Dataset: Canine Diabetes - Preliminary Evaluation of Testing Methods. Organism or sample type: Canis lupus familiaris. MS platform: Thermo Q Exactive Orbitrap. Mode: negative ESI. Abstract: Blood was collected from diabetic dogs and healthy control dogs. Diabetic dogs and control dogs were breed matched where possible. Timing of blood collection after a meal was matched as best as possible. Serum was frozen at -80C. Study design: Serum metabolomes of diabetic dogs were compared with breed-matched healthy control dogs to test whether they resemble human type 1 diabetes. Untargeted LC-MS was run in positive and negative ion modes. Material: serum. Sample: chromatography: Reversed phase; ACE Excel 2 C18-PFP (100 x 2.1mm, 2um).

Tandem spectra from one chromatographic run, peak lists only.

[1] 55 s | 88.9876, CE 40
60.992 100
88.988 60

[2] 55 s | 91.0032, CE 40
60.993 100
61.996 39
62.997 92
72.993 44

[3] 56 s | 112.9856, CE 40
68.995 100
112.986 4

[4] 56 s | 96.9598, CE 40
78.958 10
79.957 4
96.960 100

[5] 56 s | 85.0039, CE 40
57.993 7
68.956 1
85.004 100

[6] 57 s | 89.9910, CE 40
60.992 100
61.996 4
89.991 5

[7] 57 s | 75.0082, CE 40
55.456 1
64.078 1
65.747 1
69.509 1
72.992 3
75.008 100

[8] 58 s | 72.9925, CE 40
50.567 1
72.993 100

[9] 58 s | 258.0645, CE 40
78.958 7
96.960 100

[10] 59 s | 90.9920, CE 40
60.992 86
61.996 58
62.997 100
72.993 52
90.992 94

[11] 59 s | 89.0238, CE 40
60.992 100

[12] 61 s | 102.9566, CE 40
57.034 4
59.013 100
74.024 3
74.962 4
74.997 3
75.009 11
